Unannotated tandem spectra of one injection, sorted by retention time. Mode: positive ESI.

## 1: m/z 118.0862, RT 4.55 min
vs 50-100%: 118.085. m 5-20%: 98.953.

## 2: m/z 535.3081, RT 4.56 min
vs 50-100%: 535.306. s 20-50%: 133.082; 199.125; 217.050; 256.107; 267.132; 356.328; 500.484; 503.299; 533.339. m 5-20%: 161.063; 177.112; 398.044; 455.109; 491.259; 509.006; 510.002; 512.011.

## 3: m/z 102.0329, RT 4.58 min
vs 50-100%: 79.016; 88.024. s 20-50%: 92.998; 97.032; 100.034. w 0-5%: 79.057.

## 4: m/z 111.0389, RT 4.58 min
vs 50-100%: 87.002; 97.029.

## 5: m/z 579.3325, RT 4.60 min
vs 50-100%: 177.112; 579.331. m 5-20%: 109.101; 124.080; 146.093; 190.118; 199.129; 220.812; 221.145; 235.817; 262.129; 291.143; 310.845; 331.166; 345.843; 359.174; 412.996; 548.025.

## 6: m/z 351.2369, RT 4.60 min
vs 50-100%: 133.087; 171.139; 334.070. s 20-50%: 82.947; 89.057; 169.196; 176.969; 222.078; 231.028; 238.180; 258.089; 275.020; 289.159; 293.277; 293.325; 351.239.

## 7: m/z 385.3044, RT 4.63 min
vs 50-100%: 282.243. s 20-50%: 283.244. m 5-20%: 190.011; 197.018; 197.192; 210.952; 225.185; 259.970; 281.893; 284.250; 383.166; 385.304. w 0-5%: 169.124; 204.175; 215.104; 314.130; 345.987; 361.151.

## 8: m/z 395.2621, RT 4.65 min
vs 50-100%: 171.137. s 20-50%: 172.140; 393.219; 395.258. m 5-20%: 101.059; 171.079; 173.113; 206.103; 289.208; 313.215; 313.240; 332.941; 333.972; 337.092; 337.140; 337.249; 371.995; 373.131.

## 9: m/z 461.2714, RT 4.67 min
vs 50-100%: 461.271. m 5-20%: 356.317; 357.311; 459.376. w 0-5%: 195.042; 213.111; 225.985; 233.075; 249.061; 291.140; 317.152; 349.234; 357.235; 358.311; 381.118; 405.092; 454.218; 458.888.

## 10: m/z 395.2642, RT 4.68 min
vs 50-100%: 171.137. s 20-50%: 172.139; 289.200. m 5-20%: 107.067; 171.162; 257.148; 269.137; 271.071; 287.101; 294.239; 298.960; 314.938; 333.126; 333.224; 342.961; 355.117; 356.111; 395.258.

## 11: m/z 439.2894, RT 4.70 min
vs 50-100%: 171.138. s 20-50%: 172.140. m 5-20%: 98.922; 145.086; 163.093; 177.109; 184.170; 231.052; 289.196; 290.201; 302.971; 305.005; 325.023; 334.248; 341.072; 390.819; 421.287; 434.777.

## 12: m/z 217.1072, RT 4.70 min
vs 50-100%: 217.109. s 20-50%: 154.057. m 5-20%: 86.022; 149.006; 153.002; 172.173; 195.094; 198.105; 213.007. w 0-5%: 155.050.

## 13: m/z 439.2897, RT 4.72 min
vs 50-100%: 171.138. s 20-50%: 333.230; 439.289. m 5-20%: 101.057; 127.115; 133.086; 145.084; 163.100; 171.172; 172.141; 184.169; 189.113; 245.183; 289.202; 339.301; 351.239; 355.001; 420.052.

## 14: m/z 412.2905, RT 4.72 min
vs 50-100%: 171.137; 395.262. m 5-20%: 101.043; 115.127; 133.089; 143.072; 171.172; 172.138; 173.150; 189.111; 268.104; 277.203; 283.170; 290.216; 310.272; 359.205; 396.267; 397.269.

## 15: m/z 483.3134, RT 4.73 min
vs 50-100%: 171.138. m 5-20%: 172.139; 483.319. w 0-5%: 89.058; 101.069; 119.137; 133.087; 145.091; 177.114; 207.127; 300.960; 304.162; 334.222; 377.245; 378.275; 417.248; 450.174; 479.030.

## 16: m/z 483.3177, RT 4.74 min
vs 50-100%: 171.137. s 20-50%: 483.317. m 5-20%: 89.059; 133.088; 140.069; 171.166; 172.143; 173.152; 177.113; 262.208; 289.201; 295.054; 307.266; 333.236; 334.233; 365.280; 377.251; 478.382.

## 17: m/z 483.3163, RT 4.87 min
vs 50-100%: 171.139. m 5-20%: 145.087; 172.141; 333.225; 483.318. w 0-5%: 89.057; 133.083; 169.059; 171.168; 177.114; 189.114; 190.121; 233.139; 289.201; 315.219; 377.255; 425.153; 426.161.

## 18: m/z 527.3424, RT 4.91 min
vs 50-100%: 171.138. m 5-20%: 89.061; 133.087; 145.087; 172.143; 177.113; 240.234; 289.202; 303.214; 527.347. w 0-5%: 109.105; 131.006; 186.159; 351.232; 398.072; 483.294; 484.331; 517.283.

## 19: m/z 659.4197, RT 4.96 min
vs 50-100%: 171.138. s 20-50%: 133.084; 172.143; 659.419. m 5-20%: 89.058; 101.061; 127.945; 134.087; 145.091; 163.098; 171.050; 177.111; 195.126; 221.140; 233.140; 242.182; 383.256; 408.822.

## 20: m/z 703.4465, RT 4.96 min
vs 50-100%: 171.138; 703.446. s 20-50%: 172.140; 189.112. m 5-20%: 87.046; 89.058; 101.060; 131.070; 133.086; 145.083; 146.084; 174.114; 178.113; 215.161; 251.152; 288.885; 398.172; 637.374.

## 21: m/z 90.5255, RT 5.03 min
vs 50-100%: 88.023. s 20-50%: 79.018.

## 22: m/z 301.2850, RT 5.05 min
vs 50-100%: 240.233. s 20-50%: 107.069; 112.851; 141.129; 161.998; 228.055; 241.233; 242.244; 254.890; 260.933; 270.074; 279.093; 288.230. m 5-20%: 298.730.

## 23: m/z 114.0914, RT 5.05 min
vs 50-100%: 114.091. m 5-20%: 90.949.

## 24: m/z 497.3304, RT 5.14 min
vs 50-100%: 171.137. m 5-20%: 133.084; 134.089; 145.062; 167.070; 171.167; 172.140; 177.106; 213.146; 214.920; 215.168; 218.981; 226.218; 265.160; 400.269; 458.172; 484.860; 497.337.

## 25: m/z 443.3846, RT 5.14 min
vs 50-100%: 340.320. s 20-50%: 321.295; 338.305; 339.302; 443.385. m 5-20%: 157.084; 171.136; 315.079; 320.879; 322.306; 337.962; 341.321; 341.384; 354.177; 371.156; 371.282; 401.451; 418.094.

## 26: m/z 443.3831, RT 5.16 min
vs 50-100%: 340.321. s 20-50%: 320.293; 322.312; 341.325; 443.384. m 5-20%: 114.099; 188.892; 246.836; 283.166; 318.089; 321.303; 323.312; 324.316; 338.310; 339.315; 359.254; 396.250; 425.320.

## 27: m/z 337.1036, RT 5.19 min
vs 50-100%: 337.103. s 20-50%: 135.115; 201.040; 203.049; 208.973; 222.900; 255.010; 258.939; 292.951; 295.184; 301.160; 315.160. m 5-20%: 178.974.

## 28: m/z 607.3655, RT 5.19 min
vs 50-100%: 607.363. m 5-20%: 116.003; 133.089; 277.210; 301.944; 323.254; 327.144; 341.200; 371.251; 410.024; 415.002; 440.191; 450.823; 461.301; 466.061; 525.331; 571.089; 605.334.

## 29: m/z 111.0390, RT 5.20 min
vs 50-100%: 87.004; 88.023. s 20-50%: 96.007; 97.025; 99.010. m 5-20%: 109.018.

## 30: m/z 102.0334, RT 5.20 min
vs 50-100%: 79.022; 88.022; 100.092.

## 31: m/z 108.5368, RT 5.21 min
vs 50-100%: 98.511. s 20-50%: 87.005; 89.504; 96.512. m 5-20%: 99.929. w 0-5%: 80.870.

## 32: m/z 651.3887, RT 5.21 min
vs 50-100%: 651.387. m 5-20%: 89.070; 133.086; 183.182; 233.072; 280.906; 312.779; 337.217; 343.296; 358.286; 366.822; 379.091; 484.493; 595.280; 617.410; 625.940; 649.292; 649.327.

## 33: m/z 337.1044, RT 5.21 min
vs 50-100%: 337.106. s 20-50%: 131.024; 190.022. m 5-20%: 87.043; 97.097; 181.078; 186.987; 205.989; 225.137; 247.123; 251.149; 263.092; 278.287; 295.173; 297.112; 318.270; 322.315; 332.208.

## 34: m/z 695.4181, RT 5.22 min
vs 50-100%: 695.414. s 20-50%: 133.087; 257.142; 470.669; 560.211; 693.394. m 5-20%: 305.241; 323.262; 327.123; 327.205; 328.134; 366.277; 372.026; 439.211; 443.312; 539.218; 630.709; 692.420.

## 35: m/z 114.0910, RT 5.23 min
vs 50-100%: 114.091. s 20-50%: 96.860.

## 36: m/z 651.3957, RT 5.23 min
vs 50-100%: 651.391. m 5-20%: 180.114; 268.903; 327.130; 340.133; 348.072; 355.852; 365.274; 427.899; 517.053; 534.300; 546.072; 551.193; 570.439; 602.792; 608.438; 648.553; 649.362.

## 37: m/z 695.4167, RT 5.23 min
vs 50-100%: 695.421. m 5-20%: 96.085; 109.055; 201.173; 254.078; 357.068; 400.006; 401.248; 414.177; 416.125; 423.136; 482.307; 493.302; 585.792; 593.075; 595.227; 661.419; 675.993.

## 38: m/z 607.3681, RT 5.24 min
vs 50-100%: 607.365. m 5-20%: 195.823; 222.141; 297.158; 329.119; 339.169; 349.223; 392.185; 423.142; 428.043; 428.183; 435.226; 449.242; 468.068; 504.911; 554.054; 605.351; 605.773.

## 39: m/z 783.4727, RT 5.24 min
vs 50-100%: 783.477. s 20-50%: 359.412; 407.087; 487.293; 495.167; 545.120; 587.294; 681.193; 701.473. m 5-20%: 163.095; 298.918; 379.947; 406.878; 417.213; 535.118; 671.313; 749.519; 780.435.

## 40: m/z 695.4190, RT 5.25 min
vs 50-100%: 695.419. m 5-20%: 226.954; 247.086; 270.918; 318.898; 323.258; 345.034; 479.243; 488.035; 554.241; 555.290; 566.775; 583.883; 586.981; 648.031; 691.525; 692.446; 693.299.

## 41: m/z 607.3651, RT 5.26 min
vs 50-100%: 607.358. s 20-50%: 131.086; 156.037; 233.072; 324.249; 410.109; 453.182; 466.937; 520.113; 546.026. m 5-20%: 151.075; 248.807; 251.089; 261.965; 281.196; 371.186; 426.925; 579.573.

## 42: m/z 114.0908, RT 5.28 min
vs 50-100%: 114.091. m 5-20%: 75.028.

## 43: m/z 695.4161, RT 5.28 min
vs 50-100%: 695.418. m 5-20%: 171.055; 175.033; 209.890; 233.084; 254.861; 295.235; 299.073; 300.960; 474.134; 507.308; 514.957; 588.861; 614.913; 622.523; 647.368; 661.394; 684.403.

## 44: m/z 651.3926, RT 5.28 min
vs 50-100%: 651.390. m 5-20%: 293.203; 321.249; 331.872; 363.854; 365.129; 409.175; 413.509; 414.699; 425.943; 427.093; 427.200; 527.917; 528.790; 591.575; 591.802; 600.676; 633.173.

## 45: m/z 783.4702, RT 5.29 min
vs 50-100%: 783.466. s 20-50%: 126.059; 207.856; 323.230; 439.187; 485.101; 495.343; 651.604; 670.855; 755.402. m 5-20%: 337.246; 407.352; 489.533; 536.668; 564.817; 611.310; 641.061; 713.476.

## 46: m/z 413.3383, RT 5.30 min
vs 50-100%: 310.276; 312.287. s 20-50%: 98.058; 195.125; 204.048; 225.221; 279.193; 294.274; 334.277; 345.059; 348.090; 355.237; 393.272; 403.241; 411.273. m 5-20%: 103.981; 135.078; 311.264.

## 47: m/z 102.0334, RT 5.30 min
vs 50-100%: 79.015; 88.026; 97.029. s 20-50%: 89.022; 100.036.

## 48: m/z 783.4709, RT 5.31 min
vs 50-100%: 783.471. s 20-50%: 657.483. m 5-20%: 184.065; 234.159; 239.147; 312.220; 313.130; 371.144; 378.209; 501.174; 523.205; 540.082; 592.426; 621.402; 729.817; 755.380; 765.528; 781.045.

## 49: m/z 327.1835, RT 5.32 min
vs 50-100%: 107.071. s 20-50%: 187.027; 247.227. m 5-20%: 89.055; 99.121; 100.119; 103.051; 125.079; 147.063; 153.837; 189.023; 209.156; 215.176; 219.202; 226.221; 248.242; 267.255; 325.244.

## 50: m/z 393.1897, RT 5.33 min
vs 50-100%: 313.233. s 20-50%: 314.234; 341.125. m 5-20%: 80.931; 130.009; 160.823; 167.033; 183.962; 199.161; 244.875; 279.166; 288.800; 292.263; 325.119; 360.135; 364.142; 368.185; 393.195.

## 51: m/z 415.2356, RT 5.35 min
vs 50-100%: 335.275. s 20-50%: 133.085; 195.120; 336.280. m 5-20%: 119.085; 126.980; 135.078; 151.091; 195.156; 196.126; 199.167; 229.218; 239.156; 268.260; 292.273; 337.294; 372.148; 391.192.

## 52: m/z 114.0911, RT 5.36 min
vs 50-100%: 114.092.

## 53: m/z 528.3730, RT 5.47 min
vs 50-100%: 199.170. s 20-50%: 511.347. m 5-20%: 133.087; 200.174; 200.218; 512.350; 513.361; 528.371. w 0-5%: 86.928; 89.063; 120.050; 145.086; 156.974; 191.139; 273.202; 275.231; 511.440; 514.335.

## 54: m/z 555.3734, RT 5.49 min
vs 50-100%: 199.170. s 20-50%: 555.372. m 5-20%: 89.058; 133.085; 200.175. w 0-5%: 92.031; 99.042; 101.061; 145.084; 151.097; 158.150; 161.838; 201.215; 215.136; 317.231; 318.224; 361.268; 387.290.

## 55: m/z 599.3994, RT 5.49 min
vs 50-100%: 199.169. m 5-20%: 89.059; 133.086; 145.083; 177.111; 189.110; 200.171; 599.395. w 0-5%: 101.061; 135.992; 176.102; 198.164; 202.178; 233.135; 234.141; 305.238; 339.203; 361.257.

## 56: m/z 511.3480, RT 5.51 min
vs 50-100%: 199.169. s 20-50%: 200.173. m 5-20%: 89.060; 133.087; 511.345. w 0-5%: 101.057; 135.111; 145.088; 149.132; 177.115; 207.119; 243.207; 261.207; 299.220; 317.231; 349.268; 361.261; 405.282.

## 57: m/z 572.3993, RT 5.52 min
vs 50-100%: 199.169; 555.375. s 20-50%: 572.400. m 5-20%: 133.087; 145.085; 200.171; 201.175; 289.144; 290.149; 361.250; 556.382. w 0-5%: 120.954; 177.108; 189.111; 215.865; 233.159; 243.190; 557.371.

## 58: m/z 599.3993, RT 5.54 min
vs 50-100%: 199.170. s 20-50%: 599.399. m 5-20%: 89.060; 101.062; 133.086; 145.087; 200.173; 311.123. w 0-5%: 177.113; 189.114; 199.201; 239.152; 243.190; 305.236; 317.230; 343.245; 386.184; 405.284.

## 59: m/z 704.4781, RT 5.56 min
vs 50-100%: 199.169. s 20-50%: 687.450; 704.479. m 5-20%: 89.058; 133.085; 145.087; 177.113; 200.173; 688.444. w 0-5%: 87.041; 101.058; 104.077; 189.111; 283.168; 339.198; 493.346; 537.288; 689.463.

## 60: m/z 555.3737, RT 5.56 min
vs 50-100%: 199.169. s 20-50%: 200.171; 555.374. m 5-20%: 101.062; 133.085; 145.084; 177.109; 349.257; 361.252. w 0-5%: 144.103; 155.104; 199.128; 201.178; 239.147; 240.151; 251.150; 317.227; 338.357.

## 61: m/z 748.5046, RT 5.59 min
vs 50-100%: 199.169; 748.503. s 20-50%: 200.174; 731.482. m 5-20%: 85.099; 133.087; 175.096; 177.113; 178.113; 239.163; 466.224; 732.474. w 0-5%: 89.058; 146.089; 189.115; 233.137; 326.868; 607.325.

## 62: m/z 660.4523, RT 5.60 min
vs 50-100%: 199.170. s 20-50%: 643.425; 660.452. m 5-20%: 82.026; 101.056; 133.086; 177.113; 189.114; 200.173; 201.021; 307.259; 311.125; 362.831; 393.310; 576.810; 619.358; 643.248; 644.427.

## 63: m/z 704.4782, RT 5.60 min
vs 50-100%: 199.169; 704.480. s 20-50%: 133.084; 687.453. m 5-20%: 89.057; 117.944; 145.083; 177.111; 200.173; 201.174; 278.858; 375.277; 410.246; 613.361; 659.315; 688.445; 688.549; 700.310.

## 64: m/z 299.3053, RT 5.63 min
vs 50-100%: 268.267; 299.304. s 20-50%: 126.032; 240.234; 255.147; 269.269. m 5-20%: 95.088; 109.105; 115.956; 123.117; 184.092; 199.165; 257.250; 268.300; 277.217. w 0-5%: 282.708.

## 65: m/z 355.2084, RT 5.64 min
vs 50-100%: 122.021; 169.039; 185.993; 217.088; 237.043; 254.243; 282.292; 284.157; 294.201; 297.103; 331.133; 350.312; 353.224. s 20-50%: 213.134; 214.140; 241.168; 331.198; 332.201.

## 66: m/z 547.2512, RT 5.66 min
vs 50-100%: 547.251. s 20-50%: 305.797; 467.360; 468.359. m 5-20%: 85.101; 89.057; 89.083; 102.064; 233.075; 273.239; 327.216; 380.149; 393.221; 403.174; 427.377; 505.308; 505.827; 509.029.

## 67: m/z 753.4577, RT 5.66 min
vs 50-100%: 753.455. s 20-50%: 191.073; 670.433. m 5-20%: 89.061; 121.096; 287.181; 356.169; 393.181; 442.166; 539.301; 582.227; 631.833; 656.918; 657.450; 659.897; 691.630; 711.958; 744.428.

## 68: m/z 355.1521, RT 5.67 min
vs 50-100%: 355.151. s 20-50%: 142.938; 145.112; 170.196; 183.095; 211.203; 332.299. m 5-20%: 213.143; 256.186; 313.289; 314.292; 317.242; 323.301; 331.203; 331.307; 341.196; 353.313. w 0-5%: 144.890.

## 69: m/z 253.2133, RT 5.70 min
vs 50-100%: 253.216. m 5-20%: 95.090; 111.120; 153.130; 177.132; 179.176; 195.106; 219.137; 219.214; 235.134; 237.177; 251.155. w 0-5%: 107.063; 251.057.

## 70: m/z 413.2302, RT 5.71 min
vs 50-100%: 103.050. s 20-50%: 227.202. m 5-20%: 102.127; 103.121; 104.043; 107.067; 146.096; 151.078; 194.130; 209.153; 213.111; 227.162; 229.085; 319.285; 359.140; 367.133; 369.146; 369.177.

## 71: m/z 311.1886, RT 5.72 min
vs 50-100%: 268.263. s 20-50%: 85.101. m 5-20%: 86.105; 99.115; 113.135; 169.192; 268.302. w 0-5%: 113.153; 114.135; 125.862; 142.999; 147.111; 170.201; 241.085; 252.963; 267.905; 269.265; 302.182.

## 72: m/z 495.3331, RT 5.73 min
vs 50-100%: 185.153. s 20-50%: 149.132; 167.142. m 5-20%: 109.100; 150.137; 186.155; 227.198. w 0-5%: 85.102; 107.083; 115.075; 125.099; 129.089; 133.087; 143.107; 145.088; 168.146; 177.113; 207.117.

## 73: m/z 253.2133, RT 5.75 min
vs 50-100%: 253.213. m 5-20%: 93.075; 127.112. w 0-5%: 193.192.

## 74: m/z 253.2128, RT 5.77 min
vs 50-100%: 253.213. s 20-50%: 236.217. m 5-20%: 113.132; 251.196.

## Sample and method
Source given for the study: Homo sapiens
MS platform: maXis
Preparation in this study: Products extracted in 50:50 ethanol/water, dried, resuspended with internal standards (fluconazole, amitriptyline); UPLC C18 column, maXis Q-TOF, positive ESI, data-dependent MS/MS, m/z 80-2000.
Material: personal beauty product
Method: UPLC-Q-TOF maXis positive mode
Title: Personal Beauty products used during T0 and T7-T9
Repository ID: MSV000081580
